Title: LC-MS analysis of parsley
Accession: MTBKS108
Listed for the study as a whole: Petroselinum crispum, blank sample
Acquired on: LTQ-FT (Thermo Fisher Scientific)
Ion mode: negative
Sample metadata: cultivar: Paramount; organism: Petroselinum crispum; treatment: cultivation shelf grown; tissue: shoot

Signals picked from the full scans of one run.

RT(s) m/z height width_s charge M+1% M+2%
1921 795.3292 2.4e4 16 1 38 -
1924 451.1821 4.8e4 32 1 19 -
1924 683.2765 2.1e4 11 1 36 -
1926 705.2608 1.2e5 11 1 30 -
1928 405.1037 1.1e5 29 1 17 -
1933 569.2086 2.9e4 14 1 25 -
1939 393.1765 9.4e4 66 1 15 -
1944 359.0983 5.9e4 29 1 14 -
1949 457.1925 1.1e5 13 1 17 -
1951 469.1925 1.0e5 25 1 19 -
1951 597.2034 2.2e4 16 1 26 -
1953 405.1402 6.7e4 14 1 16 -
1953 411.1270 4.3e4 21 1 17 -
1955 263.1135 5.5e4 7 - - -
1955 719.2981 2.3e4 14 1 34 -
1960 667.2459 7.7e4 14 1 25 -
1960 809.2361 3.5e4 12 1 31 -
1960 777.3039 3.5e4 19 1 31 -
1960 593.2096 2.6e4 12 1 23 -
1962 413.1666 1.2e5 21 1 14 -
1962 729.2829 4.3e4 34 1 29 -
1962 253.0929 4.3e4 146 - - -
1962 489.1830 3.1e4 36 - - -
1965 309.1192 1.1e5 34 1 11 -
1965 727.2673 8.3e4 12 1 26 -
1965 719.2385 7.8e4 12 1 29 7
1965 353.1091 6.3e4 34 1 14 -
1965 653.2666 6.2e4 34 1 30 -
1965 653.1705 5.9e4 32 1 25 -
1965 479.1774 4.1e4 32 - - -
1965 757.2780 3.6e4 32 1 38 -
1965 831.3156 3.0e4 16 1 33 -
1965 465.1619 2.7e4 19 - - -
1965 668.1266 2.3e4 32 1 31 -
1965 657.2980 2.3e4 14 1 26 -
1965 787.2890 2.3e4 16 1 45 -
1967 787.3251 1.2e5 16 1 33 8
1967 370.0993 5.3e4 36 1 13 -
1967 987.3222 3.1e4 27 1 52 15
1967 977.2465 2.6e4 14 1 47 -
1967 441.1254 2.3e4 39 - - -
1972 525.2194 1.2e5 27 1 18 2
1974 393.1768 8.7e4 11 1 18 -
1974 725.2152 2.1e4 34 1 30 -
1978 809.2845 3.6e4 20 1 33 -
1980 953.3738 2.4e4 22 1 35 -
1980 467.0506 2.2e4 18 - - -
1982 607.2246 1.0e5 22 1 27 5
1982 264.1172 3.1e4 34 - - -
1985 629.2303 2.6e4 20 1 22 -
1985 711.3090 2.3e4 24 1 27 -
1987 631.2823 5.4e4 14 1 28 -
1987 623.1833 5.4e4 11 1 21 -
1987 789.3410 5.3e4 16 1 30 -
1987 669.2618 3.8e4 27 1 34 -
1987 709.2932 3.3e4 13 1 31 -
1987 621.2043 2.6e4 13 1 30 -
1987 733.2780 2.5e4 18 1 28 -
1987 447.1147 2.4e4 14 1 19 -
1989 315.0722 6.0e4 16 1 17 -
1989 753.2464 4.5e4 14 1 35 -
1989 637.2718 4.0e4 14 1 28 -
1991 375.1661 2.8e4 15 1 20 -
1994 747.2357 3.3e4 13 1 40 -
1994 369.1766 2.5e4 15 - - -
1996 855.3143 3.6e4 13 1 44 -
1996 863.3194 3.4e4 13 1 47 -
1996 557.1725 3.2e4 13 1 27 -
1996 909.3246 2.3e4 13 1 45 -
1998 639.1963 7.9e4 11 1 24 -
1998 769.2768 7.4e4 13 1 34 6
1998 877.2979 4.3e4 13 1 36 -
1998 565.1775 4.3e4 16 1 24 -
1998 494.1516 3.9e4 16 1 15 -
1998 467.1326 2.8e4 16 1 17 41
2000 513.2189 2.2e4 22 1 21 -
2000 587.1254 2.1e4 13 1 25 -
2003 881.3285 1.0e5 14 1 41 12
2005 515.2345 4.4e4 23 - - -
2005 749.2874 2.6e4 11 1 37 -
2007 405.1765 6.4e4 12 - - -
2010 541.2500 2.6e4 16 1 25 -
2010 407.1559 2.5e4 32 1 23 -
2012 323.1347 2.5e4 23 - - -
2014 395.1922 3.6e4 16 1 18 -
2017 425.1663 1.1e5 13 1 16 -
2017 379.1609 2.4e4 15 - - -
2019 829.3345 4.6e4 13 1 37 -
2019 837.2669 4.3e4 13 1 33 -
2019 765.2456 3.3e4 18 1 36 -
2021 405.1766 7.9e4 17 1 18 -
2021 451.1821 4.4e4 29 1 19 -
2021 583.1880 2.7e4 26 1 31 -
2023 931.4024 7.4e4 12 1 48 12
2023 657.2065 4.9e4 29 1 30 -
2023 481.2291 2.8e4 15 1 28 -
2025 1061.3373 5.9e4 12 1 45 16
2027 414.1041 7.2e4 15 1 18 -
2027 927.3714 6.0e4 13 1 45 15
2029 653.1753 6.1e4 11 1 37 -
2029 575.2017 2.5e4 15 - - -
2029 860.2467 2.3e4 11 1 37 -
2031 973.3776 4.8e4 11 1 44 -
2033 781.2779 6.9e4 13 1 23 -
2033 335.1347 4.0e4 25 - - -
2033 833.2356 3.8e4 24 1 38 -
2033 579.1568 3.5e4 30 1 36 -
2033 403.1376 3.2e4 11 - - -
2033 895.4022 2.6e4 17 1 46 -
2036 857.2937 3.1e4 15 - - -
2036 653.1388 2.3e4 15 - - -
2038 703.3032 7.8e4 13 1 34 -
2038 457.1563 3.9e4 24 - - -
2038 929.3148 3.5e4 15 1 42 -
2038 471.2084 2.8e4 18 1 22 -
2040 529.1775 4.8e4 23 1 20 -
2040 614.1873 3.0e4 25 - - -
2042 519.1357 1.2e5 13 1 17 -
2042 755.2618 1.0e5 13 1 33 11
2044 965.2787 6.9e4 15 1 41 15
2044 539.1982 6.3e4 24 1 26 -
2044 285.0616 4.7e4 17 - - -
2044 811.3607 3.6e4 17 1 64 -
2044 743.2048 2.3e4 15 - - -
2046 457.1352 6.1e4 26 1 21 -
2046 731.2042 6.0e4 20 1 33 -
2046 769.2777 4.2e4 17 1 39 -
2046 923.3040 3.7e4 13 1 54 -
2046 523.1673 2.6e4 13 - - -
2046 1105.5216 2.3e4 25 - - -
2046 789.6681 2.3e4 19 - - -
2046 413.1563 2.1e4 23 - - -
2049 825.3035 3.3e4 17 1 41 -
2049 435.1873 2.7e4 29 - - -
2049 897.2648 2.6e4 21 1 28 -
2049 614.1678 2.3e4 30 - - -
2049 907.3086 2.3e4 17 - - -
2049 689.2871 2.2e4 24 - - -
2051 481.1930 1.2e5 23 1 20 6
2051 690.9588 3.0e4 25 - - -
2051 552.7674 2.6e4 29 - - -
2051 691.3029 2.5e4 21 - - -
2051 437.2028 2.2e4 31 - - -
2051 965.3876 2.2e4 12 1 43 -
2051 793.3139 2.2e4 16 1 47 -
2053 863.2827 4.1e4 12 1 32 -
2053 674.4883 2.2e4 40 - - -
2053 717.2821 2.2e4 29 - - -
2055 501.1828 9.9e4 31 - - -
2055 614.1989 3.8e4 14 - - -
2055 481.1359 2.9e4 40 - - -
2055 1348.9408 2.5e4 44 - - -
2057 871.3447 6.8e4 20 1 35 -
2057 570.2407 3.8e4 16 1 21 -
2057 675.7568 2.9e4 40 - - -
2057 1127.6557 2.8e4 40 - - -
2057 1122.3729 2.7e4 40 - - -
2057 235.1186 2.5e4 29 - - -
2057 1125.8893 2.4e4 40 - - -
2057 845.0873 2.2e4 38 - - -
2057 749.3087 2.1e4 20 - - -
2058 565.2503 6.5e4 16 1 24 -
2058 849.3606 5.9e4 18 1 41 11
2058 606.2406 5.0e4 20 1 35 -
2058 515.2345 3.6e4 16 1 32 -
2058 697.2559 3.5e4 18 1 32 -
2058 745.3139 2.7e4 22 1 43 -
2058 614.1740 2.7e4 20 - - -
2058 771.3058 2.6e4 13 1 42 -
2058 847.0794 2.6e4 44 - - -
2058 799.3246 2.2e4 18 1 37 -
2058 455.1770 2.1e4 33 - - -
2060 403.1378 1.2e5 27 1 18 34
2060 761.3450 2.9e4 10 - - -
2060 507.1720 2.9e4 14 - - -
2060 788.2405 2.1e4 18 - - -
2062 497.1278 3.0e4 20 - - -
2062 405.1767 2.3e4 26 - - -
2062 801.3401 2.1e4 20 1 47 -
2064 731.2615 5.4e4 18 1 37 -
2064 417.1403 4.8e4 16 1 27 -
2064 463.1458 4.3e4 10 1 25 21
2066 281.1241 6.9e4 10 1 13 -
2066 391.1247 2.2e4 11 - - -
2069 503.1774 4.1e4 16 1 18 -
2069 449.2029 3.2e4 15 - - -
2069 329.0879 2.6e4 20 - - -
2070 717.2245 3.1e4 10 1 35 -
2073 539.2346 1.1e5 15 1 23 -
2073 585.1462 5.5e4 13 1 30 -
2073 725.2144 4.4e4 40 1 32 -
2073 535.2033 2.9e4 10 1 22 -
2073 395.1923 2.1e4 33 1 23 -
2075 527.2347 6.0e4 21 1 23 -
2075 663.2142 4.3e4 38 - - -
2075 793.3135 3.9e4 13 1 37 -
2077 647.2555 9.8e4 13 1 32 -
2077 691.3026 4.9e4 17 1 29 -
2077 781.3135 3.4e4 13 1 37 -
2077 715.2454 2.6e4 13 1 45 -
